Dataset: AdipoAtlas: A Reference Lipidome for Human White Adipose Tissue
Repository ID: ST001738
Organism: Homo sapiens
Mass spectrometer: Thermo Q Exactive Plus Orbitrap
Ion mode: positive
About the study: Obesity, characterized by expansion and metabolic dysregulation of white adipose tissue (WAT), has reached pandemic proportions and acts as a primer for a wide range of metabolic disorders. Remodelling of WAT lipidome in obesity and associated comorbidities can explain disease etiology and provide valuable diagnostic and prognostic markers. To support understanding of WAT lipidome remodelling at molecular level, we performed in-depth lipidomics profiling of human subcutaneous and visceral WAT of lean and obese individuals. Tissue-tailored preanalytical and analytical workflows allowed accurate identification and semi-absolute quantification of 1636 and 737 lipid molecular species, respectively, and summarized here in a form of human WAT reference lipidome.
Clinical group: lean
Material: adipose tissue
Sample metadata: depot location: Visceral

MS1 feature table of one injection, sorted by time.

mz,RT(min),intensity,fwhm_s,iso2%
218.140,12.41,1.2e6,5,-
183.124,12.41,1.1e6,3,-
229.120,12.41,1.1e6,5,-
243.136,12.41,9.7e5,3,-
245.151,12.41,9.5e5,3,-
156.113,12.41,8.9e5,5,-
194.104,12.41,8.8e5,4,-
195.124,12.41,8.7e5,3,-
184.108,12.41,8.5e5,5,-
205.120,12.41,8.2e5,3,-
214.109,12.41,8.1e5,13,-
222.135,12.41,7.3e5,5,-
258.147,12.41,6.9e5,3,-
230.140,12.41,6.9e5,3,-
210.135,12.41,6.2e5,3,-
247.167,12.41,6.0e5,3,-
272.162,12.41,5.9e5,7,-
215.104,12.41,5.9e5,4,-
270.147,12.41,5.9e5,3,-
185.104,12.41,5.8e5,5,-
203.129,12.41,5.8e5,4,-
228.125,12.41,5.6e5,3,-
223.119,12.41,5.5e5,3,-
247.131,12.41,5.4e5,3,-
232.156,12.41,5.4e5,3,-
225.135,12.41,5.1e5,4,-
260.162,12.41,4.9e5,3,-
257.151,12.41,4.9e5,3,-
256.131,12.41,4.9e5,5,-
179.093,12.46,3.0e6,3,-
155.093,12.46,9.5e5,5,-
160.075,12.46,5.9e5,6,-
162.090,12.46,5.5e5,9,-
208.120,12.47,1.2e6,5,-
245.151,12.47,8.4e5,5,-
152.101,12.47,8.3e5,5,-
197.104,12.47,6.8e5,4,-
230.140,12.47,6.4e5,5,-
203.129,12.47,6.0e5,4,-
207.124,12.47,5.6e5,5,-
247.131,12.47,5.4e5,5,-
234.135,12.47,5.2e5,5,-
256.131,12.47,5.1e5,4,-
179.093,12.49,3.3e6,2,-
193.145,12.49,8.8e5,5,-
210.135,12.49,6.2e5,5,-
205.145,12.49,5.1e5,5,-
233.115,12.49,5.1e5,4,-
217.120,12.50,2.4e6,5,-
179.129,12.50,2.4e6,5,-
194.140,12.50,2.1e6,5,-
206.140,12.50,2.1e6,5,-
231.136,12.50,1.7e6,5,-
219.136,12.50,1.3e6,5,-
157.975,12.50,1.3e6,2,-
183.124,12.50,1.2e6,5,-
220.156,12.50,9.6e5,4,-
208.156,12.50,9.1e5,5,-
199.999,12.50,9.0e5,3,-
205.120,12.50,7.9e5,5,-
222.135,12.50,7.2e5,5,-
258.147,12.50,7.2e5,4,-
185.104,12.50,6.0e5,5,-
247.167,12.50,5.8e5,5,-
272.162,12.50,5.5e5,5,-
270.146,12.50,5.3e5,5,-
260.162,12.50,4.9e5,5,-
196.120,12.50,4.8e5,5,-
200.997,12.51,1.8e6,2,-
171.124,12.51,6.7e5,5,-
165.051,12.51,5.8e5,4,-
214.085,12.52,7.1e5,11,-
159.067,12.53,7.8e5,7,-
258.147,12.54,6.4e5,3,-
199.002,12.57,3.4e6,7,-
200.997,12.57,1.3e6,7,-
170.027,12.58,6.8e5,22,-
181.029,12.58,6.6e5,4,-
175.098,12.64,3.4e6,32,-
152.082,12.64,2.2e6,20,-
200.093,12.64,1.6e6,37,-
160.075,12.64,1.1e6,9,-
214.109,12.64,8.5e5,5,-
162.090,12.64,6.3e5,22,-
157.975,12.64,1.2e6,5,-
223.119,12.64,7.4e5,3,-
196.156,12.64,5.0e5,5,-
199.999,12.65,6.5e5,8,-
165.051,12.66,5.2e5,8,-
214.085,12.68,7.4e5,9,-
152.082,12.70,2.3e6,5,-
188.093,12.70,1.9e6,20,-
215.104,12.70,7.9e5,6,-
205.109,12.70,6.3e5,6,-
196.120,12.70,5.7e5,3,-
235.130,12.70,5.2e5,3,-
214.085,12.70,6.6e5,7,-
214.095,12.70,6.5e5,20,-
160.023,12.70,5.8e5,10,-
157.975,12.74,1.1e6,7,-
167.129,12.75,3.6e6,2,-
217.120,12.75,3.4e6,2,-
167.093,12.75,3.0e6,11,-
204.125,12.75,2.8e6,2,-
169.109,12.75,2.6e6,2,-
179.129,12.75,2.5e6,2,-
206.140,12.75,2.4e6,2,-
158.093,12.75,2.4e6,6,-
194.140,12.75,2.3e6,2,-
152.118,12.75,2.1e6,2,32
180.125,12.75,2.0e6,5,-
231.136,12.75,1.9e6,2,-
150.103,12.75,1.9e6,9,-
155.129,12.75,1.9e6,2,-
164.093,12.75,1.6e6,10,-
191.129,12.75,1.4e6,2,37
233.151,12.75,1.4e6,2,-
208.120,12.75,1.4e6,2,-
183.124,12.75,1.4e6,2,-
229.120,12.75,1.3e6,2,-
219.136,12.75,1.3e6,2,-
218.140,12.75,1.3e6,2,-
166.109,12.75,1.2e6,2,-
206.104,12.75,1.2e6,9,-
168.113,12.75,1.1e6,2,-
181.145,12.75,1.1e6,2,-
243.136,12.75,1.0e6,2,-
245.151,12.75,1.0e6,2,-
155.093,12.75,1.0e6,5,-
169.145,12.75,9.8e5,6,-
194.104,12.75,9.7e5,2,-
220.120,12.75,9.4e5,2,-
195.124,12.75,9.4e5,2,-
208.156,12.75,8.8e5,2,-
220.156,12.75,8.5e5,2,-
184.108,12.75,8.1e5,2,-
258.147,12.75,7.7e5,2,-
197.104,12.75,7.7e5,5,-
193.145,12.75,7.6e5,2,-
154.134,12.75,7.6e5,5,-
230.140,12.75,7.3e5,2,-
203.129,12.75,7.3e5,2,-
185.104,12.75,7.2e5,5,-
272.162,12.75,7.1e5,2,-
205.120,12.75,7.0e5,2,-
221.151,12.75,7.0e5,5,-
166.134,12.75,6.9e5,2,-
270.146,12.75,6.8e5,2,-
171.124,12.75,6.6e5,5,-
257.151,12.75,6.6e5,2,-
247.167,12.75,6.5e5,2,-
260.162,12.75,6.4e5,2,-
232.156,12.75,6.2e5,4,-
207.124,12.75,6.1e5,5,-
152.093,12.75,5.8e5,2,-
256.131,12.75,5.8e5,2,-
210.135,12.75,5.8e5,2,-
199.119,12.75,5.7e5,2,-
224.115,12.75,5.5e5,2,-
247.131,12.75,5.5e5,2,-
259.167,12.75,5.3e5,2,-
235.167,12.75,5.3e5,2,-
225.135,12.75,5.2e5,2,-
233.115,12.75,5.2e5,2,-
244.131,12.75,5.1e5,2,-
205.145,12.75,5.1e5,2,-
249.146,12.75,4.8e5,4,-
211.119,12.75,4.8e5,2,-
209.140,12.76,5.0e5,4,-
181.029,12.78,1.8e6,2,-
219.136,12.78,1.7e6,2,-
208.120,12.78,1.5e6,2,-
199.999,12.78,1.1e6,3,-
194.104,12.78,1.1e6,2,-
164.921,12.78,8.6e5,4,-
202.975,12.78,7.9e5,6,-
165.051,12.78,7.1e5,2,-
256.131,12.78,6.9e5,2,-
260.162,12.78,6.7e5,2,-
211.119,12.78,6.0e5,2,-
193.128,12.78,5.9e5,2,-
180.895,12.78,5.8e5,4,-
244.131,12.78,5.7e5,2,-
207.136,12.78,5.3e5,2,-
218.949,12.78,4.9e5,6,-
250.130,12.78,4.8e5,4,-
214.095,12.81,6.9e5,16,-
160.075,12.84,9.5e5,9,-
214.085,12.84,6.2e5,5,-
159.067,12.85,1.1e6,20,-
162.103,12.86,1.5e6,11,-
160.075,12.91,8.6e5,6,-
181.029,12.93,8.6e5,8,-
214.085,12.96,6.2e5,9,-
199.001,12.97,3.4e6,5,38
167.093,12.97,3.3e6,38,-
233.151,12.97,1.5e6,3,-
183.124,12.97,1.3e6,4,-
245.151,12.97,1.3e6,3,-
195.124,12.97,9.7e5,4,-
222.135,12.97,8.8e5,3,-
202.975,12.97,8.8e5,4,-
223.119,12.97,7.9e5,4,-
230.140,12.97,7.6e5,3,-
171.124,12.97,7.5e5,4,-
270.146,12.97,7.1e5,3,-
207.124,12.97,7.0e5,3,-
199.999,12.97,6.6e5,5,-
257.151,12.97,6.3e5,3,-
272.162,12.97,6.2e5,4,-
164.921,12.97,5.5e5,5,-
199.119,12.97,5.4e5,4,-
225.135,12.97,5.3e5,6,-
284.162,12.97,5.2e5,3,-
234.135,12.97,5.0e5,4,-
196.120,12.97,5.0e5,4,-
154.098,12.98,2.5e6,4,-
158.093,12.98,2.3e6,6,-
181.109,12.98,2.2e6,5,-
156.113,12.98,1.0e6,4,-
184.108,12.98,9.0e5,4,-
203.104,12.98,7.6e5,4,-
210.135,12.98,6.5e5,3,-
192.088,12.98,5.9e5,33,-
178.098,12.98,5.2e5,3,-
160.075,12.99,7.6e5,3,-
162.090,12.99,7.2e5,14,-
157.975,13.02,1.0e6,4,-
200.997,13.09,1.5e6,2,-
245.151,13.09,1.2e6,2,-
199.999,13.09,1.0e6,3,-
220.156,13.09,9.5e5,3,-
222.135,13.09,9.4e5,3,-
258.147,13.09,9.3e5,2,-
230.140,13.09,8.8e5,2,-
185.104,13.09,8.6e5,2,-
270.147,13.09,8.1e5,2,-
257.151,13.09,7.3e5,2,-
247.131,13.09,6.9e5,2,-
256.131,13.09,6.9e5,2,-
224.115,13.09,6.4e5,5,-
232.156,13.09,5.8e5,2,-
255.136,13.09,5.8e5,3,-
176.119,13.09,5.7e5,4,-
297.157,13.09,5.1e5,3,-
233.115,13.09,5.1e5,2,-
244.131,13.09,5.1e5,3,-
284.162,13.09,5.1e5,2,-
259.167,13.09,4.8e5,3,-
160.075,13.11,1.1e6,7,10
181.029,13.15,1.2e6,4,-
157.975,13.15,1.1e6,4,-
245.151,13.15,9.7e5,6,-
199.999,13.15,9.2e5,4,-
258.147,13.15,6.6e5,7,-
193.128,13.15,5.2e5,6,-
256.131,13.15,5.1e5,6,-
159.970,13.15,4.9e5,4,-
194.140,13.16,1.7e6,7,-
169.109,13.18,2.7e6,6,-
220.120,13.18,9.1e5,10,-
222.135,13.18,7.2e5,6,-
272.162,13.18,6.0e5,4,-
247.167,13.18,5.8e5,5,-
225.135,13.18,5.7e5,6,-
221.151,13.18,5.4e5,6,-
211.119,13.18,4.8e5,7,-
200.997,13.23,1.2e6,2,-
159.067,13.27,1.2e6,13,-
223.064,13.27,1.1e6,13,-
214.095,13.27,7.5e5,6,-
199.001,13.28,2.5e6,4,-
181.029,13.29,7.0e5,5,-
250.051,13.31,5.4e5,5,-
214.109,13.34,9.3e5,18,-
156.113,13.36,1.0e6,2,-
208.156,13.36,7.8e5,2,-
258.147,13.36,6.6e5,2,-
193.145,13.36,6.5e5,2,-
270.146,13.36,6.0e5,4,-
166.134,13.36,5.8e5,4,-
221.151,13.36,5.6e5,2,-
272.162,13.36,5.6e5,2,-
234.135,13.36,5.4e5,4,-
205.145,13.36,5.3e5,4,-
247.167,13.36,5.3e5,2,-
232.156,13.36,5.0e5,3,-
196.120,13.36,5.0e5,2,-
235.167,13.36,4.8e5,2,-
155.974,13.37,6.8e5,4,-
197.001,13.37,5.1e5,3,-
157.975,13.40,9.0e5,2,-
200.997,13.40,8.3e5,2,-
185.083,13.41,5.9e5,17,-
171.067,13.41,4.8e5,9,-
160.075,13.42,1.1e6,11,-
172.087,13.42,8.5e5,27,-
156.056,13.42,6.6e5,4,-
157.975,13.47,2.0e6,3,-
181.029,13.47,1.4e6,3,-
199.999,13.47,1.1e6,3,-
158.013,13.47,8.7e5,3,-
165.051,13.47,8.5e5,3,-
159.970,13.47,7.0e5,3,-
158.973,13.47,6.4e5,3,-
158.154,13.47,6.2e5,3,-
183.062,13.47,5.6e5,3,-
175.986,13.47,5.2e5,3,-
197.001,13.47,4.9e5,2,-
202.975,13.49,6.3e5,5,-
175.098,13.52,3.7e6,13,-
217.120,13.52,3.5e6,2,-
167.129,13.52,2.8e6,5,-
204.125,13.52,2.6e6,5,-
169.109,13.52,2.4e6,4,-
206.140,13.52,2.0e6,2,-
194.140,13.52,1.5e6,5,-
180.125,13.52,1.5e6,5,-
231.136,13.52,1.5e6,5,-
155.129,13.52,1.3e6,3,-
219.136,13.52,1.3e6,4,17
208.120,13.52,1.0e6,5,-
233.151,13.52,9.9e5,2,-
214.109,13.52,9.8e5,10,-
183.124,13.52,9.6e5,2,-
245.151,13.52,9.1e5,4,-
184.108,13.52,8.5e5,4,-
181.145,13.52,8.3e5,5,-
223.119,13.52,8.1e5,2,-
194.104,13.52,7.6e5,3,-
220.156,13.52,7.2e5,4,-
208.156,13.52,7.2e5,4,-
222.135,13.52,7.1e5,2,-
195.124,13.52,7.0e5,4,-
185.104,13.52,6.7e5,2,-
162.090,13.52,6.7e5,6,-
171.124,13.52,6.2e5,2,-
205.120,13.52,5.9e5,2,-
256.131,13.52,5.9e5,2,-
258.147,13.52,5.8e5,2,-
154.134,13.52,5.7e5,8,-
210.135,13.52,5.6e5,4,-
247.131,13.52,5.4e5,2,-
193.145,13.52,5.4e5,3,-
199.119,13.52,5.2e5,2,-
270.146,13.52,5.2e5,2,-
272.162,13.52,5.1e5,6,-
166.134,13.52,5.0e5,8,-
160.075,13.53,1.3e6,4,-
170.027,13.53,7.2e5,60,-
157.975,13.57,1.9e6,2,-
159.970,13.57,7.1e5,3,-
158.013,13.57,6.8e5,2,-
158.973,13.57,4.9e5,3,-
199.001,13.58,3.7e6,2,-
165.051,13.58,5.1e5,2,-
160.075,13.60,1.1e6,5,-
155.974,13.61,1.1e6,2,-
197.001,13.61,8.6e5,4,-
159.970,13.63,7.3e5,3,-
192.125,13.64,3.5e6,5,-
217.120,13.64,2.4e6,5,-
167.129,13.64,2.0e6,5,-
157.975,13.64,1.8e6,3,-
181.029,13.64,1.8e6,3,-
169.109,13.64,1.6e6,5,-
206.140,13.64,1.5e6,5,-
199.999,13.64,1.3e6,6,-
231.136,13.64,1.3e6,5,-
194.140,13.64,1.2e6,5,-
219.136,13.64,9.6e5,5,-
208.120,13.64,8.9e5,5,-
165.051,13.64,8.8e5,3,-
158.013,13.64,7.9e5,2,-
233.151,13.64,7.7e5,5,-
183.124,13.64,7.4e5,5,-
245.151,13.64,7.0e5,4,-
181.145,13.64,6.4e5,5,-
194.104,13.64,6.3e5,5,-
202.975,13.64,6.3e5,5,-
156.113,13.64,6.2e5,5,-
258.147,13.64,6.0e5,5,-
164.921,13.64,5.8e5,4,-
205.120,13.64,5.6e5,4,-
230.140,13.64,5.3e5,5,-
186.996,13.64,5.3e5,2,-
158.973,13.64,5.2e5,3,-
195.124,13.64,5.1e5,5,-
222.135,13.64,5.1e5,5,-
183.062,13.64,5.0e5,3,-
270.146,13.64,5.0e5,4,-
185.104,13.64,5.0e5,4,-
159.067,13.68,1.2e6,20,-
214.095,13.69,7.4e5,29,-
200.997,13.72,2.1e6,3,-
181.029,13.72,1.8e6,2,-
199.999,13.72,1.2e6,2,-
165.051,13.72,8.3e5,3,-
158.013,13.72,5.5e5,3,-
214.085,13.73,8.7e5,17,-
